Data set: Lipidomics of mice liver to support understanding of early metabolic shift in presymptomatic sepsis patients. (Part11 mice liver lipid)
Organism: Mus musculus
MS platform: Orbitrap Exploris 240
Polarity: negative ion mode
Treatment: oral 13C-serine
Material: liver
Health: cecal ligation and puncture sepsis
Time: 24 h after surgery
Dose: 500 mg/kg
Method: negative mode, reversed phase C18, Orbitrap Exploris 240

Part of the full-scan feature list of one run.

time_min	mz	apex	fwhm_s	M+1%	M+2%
7.37	893.469	6.8e5	13	35	-
7.37	1024.504	3.8e5	8	57	21
7.37	910.523	2.2e5	17	-	-
7.37	820.466	2.1e5	6	45	51
7.37	1022.423	1.9e5	6	51	-
7.37	819.533	1.7e5	10	-	-
7.38	962.535	4.0e5	8	52	31
7.38	1092.492	1.4e5	6	-	-
7.38	946.492	1.3e5	6	46	-
7.41	493.242	8.8e5	7	28	-
7.41	207.976	3.0e5	8	-	-
7.41	341.049	1.9e5	7	-	-
7.41	746.512	1.7e5	6	-	-
7.41	252.997	1.6e5	6	-	-
7.41	607.328	1.3e5	6	53	-
7.42	299.002	4.7e5	7	-	-
7.42	346.018	4.4e5	8	-	-
7.42	228.960	1.7e5	8	-	-
7.42	271.007	1.3e5	5	-	-
7.43	304.914	4.5e5	5	-	-
7.43	843.550	2.9e5	18	59	30
7.43	219.845	1.8e5	5	-	-
7.44	249.978	3.3e5	2	-	-
7.44	922.075	3.3e5	4	86	-
7.44	607.138	1.8e5	6	-	-
7.44	239.949	1.6e5	6	-	-
7.44	502.137	1.5e5	4	-	-
7.44	235.926	1.5e5	4	-	-
7.45	924.486	3.5e5	18	-	-
7.45	842.547	3.3e5	8	-	-
7.45	952.180	2.9e5	4	-	-
7.45	924.079	2.4e5	5	-	-
7.45	925.077	2.3e5	4	-	-
7.45	242.944	1.4e5	5	-	-
7.45	306.937	1.3e5	6	-	-
7.46	920.562	1.2e6	6	45	24
7.46	859.184	6.1e5	5	82	92
7.46	986.468	4.1e5	6	59	-
7.46	892.172	3.3e5	7	-	-
7.46	988.549	3.0e5	6	-	-
7.46	1050.519	2.8e5	6	51	-
7.46	655.090	2.4e5	3	-	-
7.46	919.207	1.9e5	4	87	-
7.46	1054.453	1.6e5	3	-	-
7.46	873.495	1.4e5	4	-	-
7.46	608.138	1.3e5	4	-	-
7.46	288.936	1.3e5	6	-	-
7.47	982.534	5.8e5	7	48	28
7.47	864.576	5.0e5	5	46	-
7.47	749.580	2.8e5	4	-	-
7.47	925.501	2.5e5	5	-	-
7.47	950.495	2.3e5	18	-	-
7.47	918.205	1.7e5	5	-	-
7.48	918.481	1.0e6	5	50	17
7.48	893.156	6.8e5	8	81	-
7.48	861.549	5.7e5	6	60	-
7.48	862.184	4.9e5	5	-	-
7.48	931.150	4.5e5	6	60	-
7.48	954.124	4.4e5	8	-	-
7.48	201.071	4.2e5	12	-	-
7.48	853.134	2.9e5	4	81	92
7.48	936.111	2.6e5	5	-	-
7.48	581.497	2.6e5	7	-	-
7.48	956.123	2.0e5	9	-	-
7.49	671.100	8.1e5	8	-	-
7.49	744.209	5.4e5	7	-	-
7.49	673.098	4.8e5	7	47	-
7.49	648.481	2.6e5	5	-	-
7.50	203.087	1.0e6	12	-	-
7.50	672.100	6.1e5	7	-	-
7.50	813.539	5.3e5	7	-	-
7.50	203.074	5.0e5	8	-	-
7.51	744.227	8.7e5	7	66	33
7.51	744.051	6.9e5	7	-	-
7.51	744.069	6.0e5	7	-	-
7.51	895.157	5.7e5	7	-	-
7.51	953.123	5.7e5	8	-	-
7.51	774.114	2.0e5	3	-	-
7.53	653.087	1.1e6	7	64	-
7.53	838.187	7.9e5	8	50	-
7.53	655.066	6.7e5	5	-	-
7.53	656.068	5.6e5	7	62	29
7.53	580.495	5.3e5	8	-	-
7.53	567.087	3.7e5	7	-	-
7.53	955.124	3.3e5	10	-	-
7.54	227.494	2.0e5	14	-	-
7.54	873.555	1.8e5	3	-	-
7.55	744.561	4.6e5	8	49	-
7.55	863.168	3.2e5	10	77	-
7.55	521.083	2.8e5	10	-	-
7.55	773.112	1.9e5	3	-	-
7.55	815.539	1.6e5	6	-	-
7.56	685.151	7.5e5	9	66	-
7.56	802.686	3.5e5	8	-	-
7.56	968.175	3.4e5	13	-	-
7.56	952.144	2.0e5	7	-	-
7.56	814.544	1.8e5	9	-	-
7.57	877.124	6.0e5	9	81	90
7.57	742.538	4.5e5	12	54	-
7.57	969.172	3.5e5	7	-	-
7.57	688.150	2.9e5	2	-	-
7.57	200.643	2.6e5	10	-	-
7.59	687.150	3.9e5	8	-	-
7.60	967.174	3.3e5	10	-	-
7.60	970.173	2.1e5	8	-	-
7.60	881.121	2.1e5	4	-	-
7.60	637.148	1.8e5	8	-	-
7.60	377.272	1.4e5	24	-	-
7.61	639.127	2.6e5	8	-	-
7.61	373.045	2.2e5	13	-	-
7.61	880.124	2.1e5	8	-	-
7.62	641.105	8.0e5	7	57	46
7.62	879.214	2.5e5	10	-	-
7.62	235.926	1.4e5	4	-	-
7.62	200.894	1.4e5	8	-	-
7.63	445.084	8.3e5	7	48	30
7.63	872.554	7.1e5	15	-	-
7.63	879.594	2.6e5	11	-	-
7.63	889.253	1.5e5	6	90	-
7.63	492.362	1.2e5	5	-	-
7.65	419.051	1.2e5	5	-	-
7.65	601.095	1.2e5	7	-	-
7.66	916.539	4.3e5	8	60	36
7.66	936.539	2.7e5	7	-	-
7.66	862.518	1.6e5	7	-	-
7.67	871.183	8.2e5	8	61	-
7.67	886.522	5.0e5	17	58	-
7.67	819.550	4.9e5	20	-	-
7.67	938.474	1.9e5	6	-	-
7.68	493.242	1.1e6	14	30	11
7.68	854.522	6.8e5	14	52	24
7.68	829.193	4.4e5	7	75	49
7.68	607.328	2.9e5	11	30	-
7.68	954.509	1.8e5	10	-	-
7.68	873.556	1.7e5	7	-	-
7.69	873.157	1.2e6	6	72	69
7.69	1000.505	8.3e5	8	53	23
7.69	793.169	6.6e5	7	72	95
7.69	860.519	3.9e5	7	39	-
7.69	922.494	2.9e5	8	49	41
7.69	1068.493	2.7e5	7	-	-
7.69	990.482	1.5e5	9	73	-
7.69	928.505	1.4e5	5	-	-
7.70	221.025	1.0e6	19	7	-
7.70	892.084	4.2e5	3	57	101
7.70	249.978	3.4e5	5	-	-
7.70	1062.476	2.5e5	9	81	-
7.70	1007.536	2.4e5	7	66	-
7.70	993.485	1.8e5	10	-	-
7.70	1061.475	1.3e5	6	-	-
7.70	951.495	1.3e5	4	-	-
7.71	938.535	7.3e5	9	51	-
7.71	1016.485	1.4e5	14	76	74
7.72	341.049	2.8e5	8	-	-
7.72	1130.463	1.7e5	8	57	-
7.72	1006.523	1.6e5	7	-	-
7.72	820.190	1.4e5	5	78	-
7.73	299.002	5.3e5	9	-	-
7.73	204.974	1.7e5	10	-	-
7.73	1069.497	1.3e5	7	-	-
7.74	346.018	5.3e5	12	14	-
7.74	252.997	2.2e5	9	-	-
7.74	228.960	1.9e5	8	-	-
7.74	271.007	1.4e5	11	-	-
7.74	242.943	1.3e5	7	-	-
7.77	843.167	1.0e6	6	65	52
7.77	207.976	3.0e5	14	-	-
7.77	862.092	1.6e5	8	81	104
7.78	943.559	1.3e5	13	72	-
7.79	964.549	4.7e5	15	60	19
7.79	880.538	3.8e5	13	52	-
7.79	948.182	3.6e5	13	-	-
7.79	786.529	2.6e5	8	57	-
7.79	912.537	2.3e5	13	-	-
7.79	1094.508	1.6e5	16	78	-
7.79	948.502	1.4e5	23	90	-
7.79	1032.533	1.3e5	11	-	-
7.80	1026.520	4.9e5	14	52	21
7.80	950.179	1.7e5	12	-	-
7.80	828.493	1.6e5	9	-	-
7.80	888.532	1.5e5	19	47	-
7.81	864.575	1.0e6	8	58	21
7.81	845.565	2.8e5	15	-	-
7.81	816.177	2.8e5	8	-	-
7.81	580.495	1.3e5	7	-	-
7.82	818.547	6.9e5	14	-	-
7.82	820.549	3.2e5	20	48	14
7.82	815.177	2.9e5	9	-	-
7.82	939.161	2.6e5	10	92	88
7.82	231.932	1.8e5	15	-	-
7.82	962.553	1.5e5	10	50	-
7.83	814.539	5.4e5	8	57	-
7.83	869.165	5.0e5	10	85	108
7.83	805.105	3.9e5	8	54	23
7.83	878.590	3.6e5	10	-	-
7.83	877.122	2.5e5	11	-	-
7.83	942.556	1.9e5	14	-	-
7.83	1496.067	1.3e5	9	81	-
7.84	817.156	5.7e5	9	-	-
7.84	803.105	5.5e5	8	-	-
7.84	804.106	4.6e5	8	-	-
7.84	819.156	3.9e5	8	46	27
7.84	913.544	2.0e5	12	-	-
7.84	846.568	1.5e5	12	-	-
7.84	990.550	1.3e5	11	52	-
7.85	863.162	6.5e5	7	86	77
7.85	796.466	2.6e5	11	-	-
7.85	728.108	1.8e5	9	-	-
7.85	901.485	1.7e5	8	52	-
7.86	870.472	2.4e5	10	-	-
7.86	852.492	2.3e5	9	70	-
7.87	1478.023	5.2e5	7	104	53
7.87	836.475	3.2e5	10	55	-
7.87	872.487	2.3e5	10	57	-
7.87	571.085	1.4e5	7	-	-
7.87	914.541	1.3e5	12	-	-
7.88	773.534	3.4e5	8	63	21
7.88	1027.152	1.3e5	9	-	-
7.90	869.468	6.6e5	11	-	-
7.91	936.452	5.4e5	11	55	-
7.91	874.482	4.6e5	11	53	-
7.91	858.453	1.9e5	10	41	-
7.91	1004.440	1.8e5	12	-	-
7.91	884.437	1.2e5	9	-	-
7.92	998.423	2.2e5	10	54	-
7.92	1088.492	1.5e5	14	-	-
7.93	1066.411	1.4e5	12	-	-
7.93	797.469	1.4e5	10	-	-
7.94	1101.133	3.1e5	6	73	-
7.95	1092.102	4.4e5	14	-	-
7.95	1100.131	2.8e5	14	-	-
7.95	1038.131	1.3e5	4	-	-
7.97	372.901	1.7e5	7	-	-
7.97	248.900	1.5e5	10	-	-
7.97	1065.125	1.5e5	3	-	-
7.98	993.201	3.4e5	10	-	-
7.98	1101.055	1.2e5	5	-	-
7.99	1071.179	9.3e5	12	91	84
7.99	1034.089	8.6e5	14	-	-
7.99	953.131	6.4e5	3	69	-
7.99	995.199	5.2e5	12	74	62
7.99	836.580	2.8e5	7	-	-
7.99	995.126	2.8e5	9	-	-
7.99	1079.111	2.6e5	6	-	-
7.99	997.124	2.5e5	11	-	-
7.99	1068.208	2.0e5	8	-	-
7.99	378.918	1.3e5	4	-	-
8.00	742.160	4.4e5	7	-	-
8.00	203.074	3.7e5	14	-	-
8.00	317.072	3.7e5	6	-	-
8.00	288.936	2.9e5	11	-	-
8.00	1090.181	2.8e5	7	-	-
8.00	988.151	2.6e5	9	-	-
8.00	440.888	2.4e5	7	-	-
8.00	1036.156	2.4e5	8	-	-
8.00	1089.184	2.2e5	9	-	-
8.00	932.225	2.2e5	7	-	-
8.00	933.223	2.1e5	6	-	-
8.00	998.197	1.9e5	7	-	-
8.00	310.931	1.6e5	6	-	-
8.00	297.153	1.5e5	6	-	-
8.02	985.213	4.9e5	5	93	104
8.02	201.071	3.6e5	14	-	-
8.02	655.158	2.4e5	7	-	-
8.02	1037.210	2.2e5	5	99	77
8.02	238.062	2.0e5	7	-	-
8.02	1012.232	1.9e5	7	-	-
8.02	227.493	1.8e5	15	-	-
8.02	343.994	1.3e5	21	-	-
8.03	976.233	5.3e5	8	-	-
8.03	671.120	4.8e5	6	52	-
8.03	937.182	3.1e5	7	-	-
8.03	1005.152	2.7e5	11	99	-
8.03	731.176	2.3e5	7	-	-
8.03	777.526	2.3e5	10	-	-
8.03	510.119	2.2e5	6	-	-
8.03	238.312	1.9e5	7	-	-
8.03	996.128	1.9e5	10	-	-
8.03	1077.110	1.7e5	11	-	-
8.03	1076.109	1.6e5	8	-	-
8.03	237.805	1.6e5	7	-	-
8.03	339.199	1.3e5	21	-	-
8.04	298.047	1.2e6	9	-	-
8.04	579.070	1.1e6	7	48	-
8.04	299.043	7.8e5	8	-	-
8.04	741.160	6.5e5	8	-	-
8.04	1063.230	6.1e5	9	100	92
8.04	1074.178	4.5e5	14	56	-
8.04	955.125	3.7e5	9	-	-
8.04	729.178	3.2e5	10	-	-
8.04	787.165	3.1e5	6	63	-
8.04	1035.157	2.9e5	7	-	-
8.04	1091.104	2.8e5	9	-	-
8.04	952.435	2.6e5	6	-	-
8.04	1034.156	2.5e5	9	-	-
8.04	968.483	2.1e5	8	-	-
8.04	237.812	1.9e5	7	-	-
8.04	1008.152	1.9e5	8	-	-
8.04	1025.443	1.8e5	8	-	-
8.04	1067.120	1.6e5	5	-	-
8.05	1030.092	1.2e6	14	84	-
8.05	1035.089	5.3e5	13	58	-
8.05	822.481	4.3e5	10	56	-
8.05	938.182	3.4e5	9	76	45
8.05	994.202	3.1e5	10	-	-
8.05	884.466	2.8e5	11	-	-
8.05	730.177	2.6e5	9	-	-
8.05	1092.426	2.3e5	10	-	-
8.05	315.057	2.2e5	9	-	-
8.05	1094.101	2.2e5	9	-	-
8.05	850.559	1.8e5	10	-	-
8.05	1013.231	1.6e5	9	-	-
8.05	1091.180	1.6e5	11	-	-
8.05	989.151	1.6e5	8	-	-
8.06	776.523	4.4e5	10	-	-
8.06	1030.455	3.3e5	10	52	-
8.06	1028.193	2.6e5	11	-	-
8.06	242.056	2.3e5	8	-	-
8.06	941.143	1.9e5	7	-	-
8.06	1047.117	1.9e5	8	-	-
8.07	669.119	9.5e5	8	61	-
8.07	900.498	7.4e5	10	46	18
8.07	962.468	7.1e5	12	51	-
8.08	887.565	5.9e5	8	79	-
8.08	581.068	3.5e5	9	-	-
8.08	848.485	3.1e5	14	-	-
8.08	1102.132	2.4e5	5	-	-
8.08	878.589	2.1e5	8	-	-
8.08	867.186	2.1e5	6	-	-
8.08	877.213	1.8e5	4	-	-
8.09	203.087	8.6e5	14	-	-
8.09	862.489	4.7e5	8	48	-
8.09	878.504	2.6e5	12	56	-
8.09	1007.151	2.5e5	10	-	-
8.09	926.499	2.4e5	7	-	-
8.09	828.525	1.9e5	10	-	-
8.10	811.126	3.5e5	10	68	61
8.10	1090.105	2.9e5	16	-	-
8.10	849.495	2.8e5	12	-	-
8.10	803.196	1.3e5	4	-	-
8.11	840.576	5.3e5	8	61	-
8.11	672.101	4.3e5	8	-	-
8.11	773.533	4.3e5	10	-	-
8.11	796.598	2.0e5	10	-	-
8.11	885.471	1.6e5	5	-	-
8.13	934.106	8.1e5	9	-	-
8.13	744.227	7.0e5	10	73	-
8.13	922.075	6.1e5	9	-	-
8.13	892.173	5.7e5	10	-	-
8.13	925.078	4.4e5	10	62	-
8.13	1093.102	2.6e5	14	-	-
8.14	899.183	8.5e5	10	-	-
8.14	593.123	3.7e5	18	-	-
8.14	1480.037	3.0e5	7	114	-
8.14	862.598	1.8e5	10	-	-
8.15	653.087	9.0e5	7	49	45
8.15	744.052	5.8e5	9	-	-
8.15	952.181	5.6e5	7	-	-
8.15	744.069	4.5e5	7	-	-
8.15	673.097	3.6e5	8	-	-
8.15	953.128	3.0e5	6	-	-
8.15	918.206	2.6e5	8	-	-
8.15	744.026	2.3e5	8	-	-
8.15	774.535	2.2e5	10	-	-
8.15	865.591	2.1e5	10	-	-
8.16	671.099	8.2e5	7	-	-
8.16	861.183	6.0e5	10	68	40
8.16	860.184	5.6e5	8	-	-
8.16	919.207	2.7e5	5	63	-
8.16	744.252	2.6e5	7	-	-
8.16	955.128	2.5e5	7	-	-
8.16	828.492	2.3e5	10	61	-
8.17	924.078	7.1e5	9	-	-
8.17	923.078	6.1e5	9	-	-
8.17	859.184	6.1e5	9	-	-
8.17	819.177	5.9e5	9	-	-
8.17	935.106	5.0e5	9	56	-
8.17	927.078	2.0e5	5	-	-
8.18	900.180	4.5e5	10	71	41
8.18	840.183	2.3e5	5	-	-
8.18	1145.093	2.2e5	7	-	-
8.18	954.130	2.0e5	7	-	-
8.18	982.089	1.6e5	5	-	-
8.19	772.465	3.6e5	10	-	-
8.19	524.081	2.6e5	9	-	-
8.19	1055.044	2.3e5	7	-	-
8.19	834.451	2.3e5	7	56	-
8.19	1102.052	1.8e5	7	-	-
8.19	918.471	1.7e5	9	-	-
8.19	820.548	1.5e5	9	-	-
8.19	377.273	1.3e5	26	-	-
8.20	876.480	2.9e5	9	-	-
8.20	1430.023	2.9e5	7	115	-
8.20	959.537	2.8e5	12	-	-
8.20	713.145	2.5e5	12	-	-
8.20	1057.042	2.2e5	7	87	-
8.20	811.570	2.2e5	10	-	-
8.20	974.422	1.9e5	9	-	-
8.20	594.123	1.8e5	12	-	-
8.20	1453.005	1.7e5	5	-	-
